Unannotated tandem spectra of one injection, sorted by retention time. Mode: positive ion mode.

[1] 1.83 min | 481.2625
> 50 % | 481.262
10–50 % | 214.916 232.928 250.941
≤ 10 % | 154.018 158.928 172.862 176.897 186.922 188.918 224.949 266.910 373.345 403.748

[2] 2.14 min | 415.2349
> 50 % | 219.110
10–50 % | 86.095 183.149 197.126 211.144 220.114 316.185
≤ 10 % | 136.075 144.080 169.139 198.127 237.118 271.178 329.051

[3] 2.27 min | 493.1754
> 50 % | 229.153 253.064 271.072 315.063 465.179
10–50 % | 171.077 182.043 269.056 297.056 299.091 316.062 317.104 447.166 466.181

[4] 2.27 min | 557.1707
> 50 % | 244.129 333.052
10–50 % | 208.998 298.116 315.042 316.042 317.057 334.057 361.048 363.008
≤ 10 % | 147.075 313.039 335.050 511.162

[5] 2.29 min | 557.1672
> 50 % | 333.054
10–50 % | 147.077 244.128 298.116 315.043 317.058 334.056 361.012 361.047 362.047
≤ 10 % | 213.087 261.121 296.159 331.058

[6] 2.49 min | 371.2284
> 50 % | 107.048 129.102 341.044
10–50 % | 84.081 127.087 130.103 155.080 240.131 261.122 325.029 329.049 343.043 345.040 371.227

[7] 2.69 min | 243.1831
> 50 % | 102.091
10–50 % | 84.081 123.116 128.105
≤ 10 % | 81.069 95.085 101.024 103.093 110.071 120.080 121.099 129.105 130.064 184.170

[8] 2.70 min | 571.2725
> 50 % | 187.108 268.093
10–50 % | 120.080 185.056 217.133 226.118 227.108 240.096 245.128 258.107 286.102 331.161 367.159 428.214

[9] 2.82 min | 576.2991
> 50 % | 217.123 229.154 314.171 331.161 428.214
10–50 % | 110.071 120.080 215.138 226.118 235.119 245.129 266.124 363.177 429.215

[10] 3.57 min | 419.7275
> 50 % | 155.082 183.149 217.133 230.114
10–50 % | 110.071 120.081 127.086 156.084 213.087 240.170 245.128 252.134 337.223 399.203

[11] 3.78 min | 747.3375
> 50 % | 244.165 747.337
10–50 % | 147.112 226.154 229.154 245.167 357.111
≤ 10 % | 129.101 217.132 232.062 260.059 329.115 358.115 488.286

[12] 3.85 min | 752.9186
> 50 % | 215.138 244.128
10–50 % | 216.139 226.117 229.153 230.112 313.173 316.184 340.161 425.247 440.247 453.243 638.348 653.360

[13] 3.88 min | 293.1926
> 50 % | 212.096 230.105
10–50 % | 157.053 171.069 175.064 189.079 193.122 194.084 213.098 231.108 239.106 248.116
≤ 10 % | 139.043 193.073

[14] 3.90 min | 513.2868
> 50 % | 245.115
10–50 % | 120.080 171.148 195.112 199.143 217.133 246.118 342.180 358.211 427.268 455.264 472.290
≤ 10 % | 343.182 456.266

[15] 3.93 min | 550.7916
> 50 % | 230.113
10–50 % | 136.075 155.080 183.148 211.144 213.087 217.132 229.153 231.115 235.143 245.127 252.133 337.223 365.217

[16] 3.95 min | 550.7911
> 50 % | 230.112
10–50 % | 136.075 155.081 183.149 211.143 213.086 217.133 235.143 245.127 252.132 263.137 337.222 365.216 439.289

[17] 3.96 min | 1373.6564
> 50 % | 229.155 440.248 934.413 935.419 1373.661
10–50 % | 212.102 441.252 534.222 553.330 706.295 916.400 917.405 936.413 1145.518

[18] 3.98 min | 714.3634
> 50 % | 244.128
10–50 % | 147.077 183.147 229.154 245.129 337.224
≤ 10 % | 130.047 155.081 211.144 217.131 226.119 227.102 284.121 365.220

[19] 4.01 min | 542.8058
> 50 % | 197.128 263.140 360.193
10–50 % | 116.069 126.052 169.133 195.076 229.098 230.114 244.132 264.141 296.198 298.175 361.195

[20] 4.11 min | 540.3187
> 50 % | 229.155 326.208 327.210
10–50 % | 110.069 120.079 169.131 183.114 183.148 195.114 197.129 211.143 230.158 244.126 342.183

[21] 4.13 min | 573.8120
> 50 % | 171.149 217.133 229.153 473.275 474.745 475.246 572.310
10–50 % | 98.060 169.134 195.112 197.129 245.128 376.224 426.216

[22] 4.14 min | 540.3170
> 50 % | 229.155 326.208
10–50 % | 102.055 104.052 110.070 120.080 126.054 129.103 169.134 183.149 195.111 215.137 229.113 230.157

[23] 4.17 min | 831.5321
> 50 % | 211.143 312.190 326.206 831.532
10–50 % | 183.147 197.128 229.153 244.126 308.193 310.214 407.266 473.274 520.353 522.330

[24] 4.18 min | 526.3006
> 50 % | 171.092 215.138 227.154 312.169 395.227
10–50 % | 116.070 144.080 158.085 181.095 199.085 284.173 396.232 413.217 526.294

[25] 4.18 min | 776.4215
> 50 % | 245.112
10–50 % | 197.125 217.132 230.112 246.117 296.194 331.159 473.273 474.278 583.322 707.403 725.415
≤ 10 % | 455.264 584.323

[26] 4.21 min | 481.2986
> 50 % | 229.153
10–50 % | 110.071 116.068 169.132 183.149 230.158 326.206 327.207
≤ 10 % | 132.080 155.080 201.131 211.141 212.149 253.149

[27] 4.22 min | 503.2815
> 50 % | 390.195 503.281
10–50 % | 116.069 183.150 293.145 389.208 391.200 406.227
≤ 10 % | 110.067 129.101 229.152 251.136 263.135 360.226

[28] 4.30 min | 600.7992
> 50 % | 136.075 230.113 360.191 473.273
10–50 % | 120.079 126.053 169.133 183.147 197.128 213.085 217.135 337.221 376.222 474.275

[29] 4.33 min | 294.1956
> 50 % | 224.118
10–50 % | 225.122 294.195
≤ 10 % | 95.058 107.061 130.067 131.070 132.055 142.065 163.108 183.090 224.000 226.122 238.137

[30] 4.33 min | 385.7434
> 50 % | 120.080 171.148 199.145 205.132 384.165
10–50 % | 167.117 169.132 184.077 195.112 197.128 217.134 294.183 298.215 324.190

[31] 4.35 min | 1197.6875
> 50 % | 473.276
10–50 % | 474.278 707.408 725.419 726.423 1197.685
≤ 10 % | 230.113 296.197 395.263 430.232 475.278 572.343 626.348 708.408

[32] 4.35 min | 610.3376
> 50 % | 230.113
10–50 % | 119.081 120.081 169.133 195.077 197.129 202.118 213.087 252.098 296.196 331.160 473.275 495.259 594.325

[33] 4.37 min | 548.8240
> 50 % | 169.133 197.128 217.133 296.198 473.276
10–50 % | 120.080 140.071 185.092 202.119 212.103 230.112 245.128 279.169 376.223

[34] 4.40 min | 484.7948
> 50 % | 298.175 397.243
10–50 % | 120.080 169.133 171.112 197.128 199.107 217.133 280.165 296.196 299.177 369.250 398.247 468.316

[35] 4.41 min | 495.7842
> 50 % | 169.132 171.113 199.108
10–50 % | 126.055 153.101 197.129 229.154 296.193 382.172 397.244 433.240 435.255 445.253 481.238

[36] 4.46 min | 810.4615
> 50 % | 263.139 360.190
10–50 % | 229.157 361.194
≤ 10 % | 211.146 230.111 245.118 264.140 280.196 296.199 326.203 391.234 638.348 639.355

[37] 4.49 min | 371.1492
> 50 % | 208.088 236.081 353.139
10–50 % | 180.037 183.057 209.072 212.046 224.112 230.056 231.125 237.088 257.065 258.052 325.129

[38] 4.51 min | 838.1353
> 50 % | 245.113
10–50 % | 246.114 340.160 342.184 453.246 455.263 473.276 583.323 638.355 653.361 827.433
≤ 10 % | 120.080 169.132 296.199

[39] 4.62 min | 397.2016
> 50 % | 339.159 397.202
10–50 % | 168.081 195.092 222.102 340.162
≤ 10 % | 130.063 196.094 204.033 206.085 212.115 220.029 221.095 223.106

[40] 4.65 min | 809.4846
> 50 % | 473.274
10–50 % | 245.127 279.169 342.179 376.220 474.277
≤ 10 % | 195.112 197.128 217.132 308.197 360.192 620.339 638.352 751.434

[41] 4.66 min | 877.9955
> 50 % | 200.139 473.274 763.933 764.434
10–50 % | 217.131 228.131 474.277 495.255 496.261 764.932 765.434
≤ 10 % | 245.125 308.197 325.187

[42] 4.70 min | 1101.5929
> 50 % | 1101.593
10–50 % | 473.275
≤ 10 % | 86.096 229.152 230.115 326.203 360.190 474.270 475.298 583.142 685.808 885.981 988.512 1073.539

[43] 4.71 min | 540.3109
> 50 % | 120.080 169.132 296.196 395.263 409.208
10–50 % | 129.102 195.109 197.127 217.133 245.128 310.138 381.214 473.276 492.314

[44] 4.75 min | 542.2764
> 50 % | 116.068 136.078 183.148 213.087 217.132 229.154
10–50 % | 110.070 120.079 155.081 233.133 245.127 261.132 365.224 386.186

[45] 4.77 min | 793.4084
> 50 % | 793.409
10–50 % | 680.321
≤ 10 % | 129.102 169.139 196.104 244.127 308.178 382.173 495.259 570.179 581.318 601.208 611.263 681.330

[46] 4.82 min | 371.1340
> 50 % | 95.012 146.034 371.133
10–50 % | 130.063 144.044 163.059 186.104 231.123 257.067 325.125
≤ 10 % | 108.051 145.049 212.046 230.055

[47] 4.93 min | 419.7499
> 50 % | 254.124
10–50 % | 110.071 130.063 158.098 159.092 171.094 173.103 199.087 208.138 243.157 271.150 272.154 300.177 367.206

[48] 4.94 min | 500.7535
> 50 % | 203.103
10–50 % | 141.104 144.081 159.091 167.082 171.089 201.119 266.190 278.190 285.084 303.116 326.188 415.146 459.687

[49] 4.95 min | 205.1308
> 50 % | 105.069
10–50 % | 101.057 107.072 116.003 118.067 130.090 132.088 142.064 158.058 166.074 190.075
≤ 10 % | 50.923 95.047 128.059

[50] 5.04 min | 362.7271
> 50 % | 159.091 225.171
10–50 % | 84.960 112.085 130.067 138.128 144.080 157.107 183.147 199.084 210.162 233.188 242.200 302.116

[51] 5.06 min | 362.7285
> 50 % | 112.086 159.091 210.157 225.172
10–50 % | 95.086 130.065 144.079 157.108 182.057 183.148 233.188 242.198 253.166 302.110

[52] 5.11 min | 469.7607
> 50 % | 110.070 144.081 172.096 199.085 215.066 266.187 271.145 280.226 343.171 371.168
10–50 % | 95.058 133.062 254.124 354.142

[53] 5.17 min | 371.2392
> 50 % | 371.240
10–50 % | 130.062 197.069 329.188
≤ 10 % | 145.845 167.103 188.964 211.047 245.066 254.085 273.132 318.077 320.144 352.129

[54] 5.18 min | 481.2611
> 50 % | 481.261
10–50 % | 265.134
≤ 10 % | 158.081 166.077 186.111 267.119 273.094 313.024 344.083 369.164 375.050 390.132 415.235 451.227

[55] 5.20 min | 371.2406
> 50 % | 371.240
10–50 % | 97.029 109.068 116.073 120.976 158.057 181.074 193.004 233.193 237.956 249.091 257.111 333.189 351.123

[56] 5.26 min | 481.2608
> 50 % | 481.262
10–50 % | 118.104 130.091 144.081 172.093 297.165
≤ 10 % | 110.100 131.109 169.807 214.065 381.185 383.101 416.427 447.507

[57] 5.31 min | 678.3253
> 50 % | 183.148 211.143 325.128 353.124
10–50 % | 212.148 229.154 240.040 258.051 326.134 326.205 354.126 450.174
≤ 10 % | 116.068 415.053

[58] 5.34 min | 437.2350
> 50 % | 437.236
10–50 % | 84.958 129.104 148.062 159.086 163.197 190.047 220.089 223.108 234.199 254.103 319.053 337.142 340.672

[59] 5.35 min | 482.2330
> 50 % | 144.080
10–50 % | 145.083 339.160 340.164
≤ 10 % | 86.094 88.954 143.071 146.060 161.095 172.097 188.072 200.902 222.101 303.087

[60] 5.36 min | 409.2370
> 50 % | 339.159 409.236
10–50 % | 110.071 222.101 340.161 407.199
≤ 10 % | 86.892 130.061 219.087 247.162 331.134 332.112 333.392 391.196

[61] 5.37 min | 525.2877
> 50 % | 525.285
10–50 % | 129.098 130.087
≤ 10 % | 194.077 205.031 261.939 266.200 303.134 328.027 337.137 422.885 459.152 486.034 522.665

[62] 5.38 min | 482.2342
> 50 % | 144.080
10–50 % | 145.084 339.160
≤ 10 % | 117.069 143.073 161.094 172.096 188.071 194.191 195.194 221.094 223.110 340.162 341.165

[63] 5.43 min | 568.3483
> 50 % | 130.064 252.174 266.190 278.190
10–50 % | 141.101 144.080 159.091 267.192 272.174 279.192 302.113 306.186 408.299 409.304

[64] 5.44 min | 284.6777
> 50 % | 130.064 144.080 154.063 159.092 170.060 182.060 184.113
10–50 % | 132.078 141.101 156.080 171.091 182.097 198.128 210.127

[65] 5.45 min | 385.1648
> 50 % | 208.087 236.081 353.140
10–50 % | 107.060 110.069 154.068 183.055 194.065 209.071 215.021 230.149 237.086 269.137 354.140

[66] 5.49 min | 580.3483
> 50 % | 144.081 266.189
10–50 % | 155.117 171.091 199.086 267.194 278.191 279.194 280.203 284.174 307.216 420.299 421.301 467.265

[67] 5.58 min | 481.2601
> 50 % | 481.262
10–50 % | 120.080 172.094 221.094 240.079 254.066
≤ 10 % | 81.902 111.083 130.085 146.981 158.088 253.943 275.115 338.124

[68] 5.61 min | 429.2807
> 50 % | 429.284
10–50 % | 133.064 367.142 387.232
≤ 10 % | 95.047 106.079 125.897 130.089 145.107 158.085 168.063 245.129 312.034 335.166

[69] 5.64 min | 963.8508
> 50 % | 222.067 297.133 325.128
10–50 % | 196.109 208.105 224.101 250.066 321.099 419.202 447.192 516.200 538.182 544.196 767.289

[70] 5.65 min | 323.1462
> 50 % | 308.034 323.147
10–50 % | 108.078 162.009 197.087 207.054 251.121 252.132 260.006 267.032 268.118 271.900 278.024 290.019

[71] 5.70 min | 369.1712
> 50 % | 337.145
10–50 % | 130.066 193.075 220.086 221.093 222.101 225.099 237.091 252.113 338.149
≤ 10 % | 208.090 209.094 310.132 369.171

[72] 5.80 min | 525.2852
> 50 % | 525.289
10–50 % | 353.138
≤ 10 % | 172.095 178.054 214.913 220.025 253.126 293.122 311.100 329.235 338.145 408.152 415.081 476.749

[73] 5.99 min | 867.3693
> 50 % | 453.166
10–50 % | 437.188 454.169
≤ 10 % | 268.114 299.266 351.231 351.716 437.235 453.242 455.168 456.162 509.614 628.989 681.952

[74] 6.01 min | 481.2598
> 50 % | 481.261
10–50 % | 172.098 195.002 285.241 337.142
≤ 10 % | 87.059 145.080 173.099 186.111 189.027 286.238 299.249 300.268 338.149

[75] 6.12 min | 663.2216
> 50 % | 308.944 364.968 571.174
10–50 % | 290.933 326.966 329.044 346.960 382.978 437.184 438.208 453.191 501.310 503.312 515.141

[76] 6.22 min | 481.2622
> 50 % | 312.288 481.261
10–50 % | 129.100 172.099 254.098 285.242 418.194 479.245
≤ 10 % | 79.054 176.989 299.261 319.089 388.473 422.125

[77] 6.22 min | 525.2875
> 50 % | 525.289
10–50 % | 144.043 216.984
≤ 10 % | 129.102 194.075 197.133 200.153 273.107 294.093 314.218 318.124 337.101 434.139 439.128

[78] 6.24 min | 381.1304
> 50 % | 381.131
10–50 % | 59.049 153.124 165.969 170.035 204.980 210.088 219.174 237.095 246.919 268.196 289.073 339.192 379.243

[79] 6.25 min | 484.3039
> 50 % | 312.289
10–50 % | 313.292 481.262
≤ 10 % | 149.000 172.095 234.083 254.092 256.101 299.156 312.348 314.294 339.181 360.161 482.267

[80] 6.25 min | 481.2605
> 50 % | 312.289 481.262
10–50 % | 172.096 313.292
≤ 10 % | 140.069 149.022 186.109 195.003 254.096 268.111 275.329 305.113 313.341 335.188

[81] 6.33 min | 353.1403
> 50 % | 236.082
10–50 % | 208.086 209.073 351.253
≤ 10 % | 111.078 129.107 130.060 139.107 167.075 168.068 181.074 208.119 227.156 312.160

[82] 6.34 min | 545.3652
> 50 % | 545.364
10–50 % | 317.141 335.153
≤ 10 % | 186.108 228.990 229.081 234.187 265.154 296.080 323.155 360.131 465.175 486.249 543.252

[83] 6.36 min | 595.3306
> 50 % | 317.144 335.154 353.163
10–50 % | 119.089 185.160 201.015 318.143 336.154 354.166 539.265 595.328
≤ 10 % | 281.916 332.790 356.185

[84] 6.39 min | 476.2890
> 50 % | 222.103 339.159 351.160
10–50 % | 130.067 170.096 182.099 184.109 207.091 222.141 234.099 323.157 336.142 340.162 476.286

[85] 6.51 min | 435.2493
> 50 % | 110.079 160.978 168.138 169.163 176.062 188.986 229.815 249.176 289.083 291.178 303.958 304.117 319.213 330.202

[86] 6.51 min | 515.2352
> 50 % | 198.974 423.187 515.234
10–50 % | 158.068 173.018 199.978 342.863 424.191
≤ 10 % | 136.931 177.087 216.982 274.079 367.136 420.824

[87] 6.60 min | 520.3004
> 50 % | 195.003
10–50 % | 326.309 348.284 520.294
≤ 10 % | 115.041 153.126 164.929 176.997 258.998 370.271 416.695 421.085 465.244 517.228

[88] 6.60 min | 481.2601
> 50 % | 481.259
10–50 % | 129.055 172.095 292.197 311.257 435.242 479.281
≤ 10 % | 97.065 122.101 180.973 199.005 246.042 254.097 311.285

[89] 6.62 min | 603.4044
> 50 % | 603.406
≤ 10 % | 87.041 131.016 137.052 249.038 269.101 359.147 369.144 375.140 498.258 517.144 517.248 529.202 542.276

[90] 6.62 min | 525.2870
> 50 % | 525.287
10–50 % | 172.093 214.054 435.200 523.271
≤ 10 % | 110.077 198.976 244.949 257.130 258.991 309.185 337.232 376.083 425.067

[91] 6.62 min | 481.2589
> 50 % | 481.260
10–50 % | 155.009 162.976 165.100 172.098 296.128 311.256 394.779
≤ 10 % | 98.986 110.978 167.067 181.023 301.053 372.138

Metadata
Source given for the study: environmental samples
Instrument: maXis
Preparation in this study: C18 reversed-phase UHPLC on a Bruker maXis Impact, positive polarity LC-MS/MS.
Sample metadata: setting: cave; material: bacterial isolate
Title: Cave Bacteria Metabolic Profiling
MassIVE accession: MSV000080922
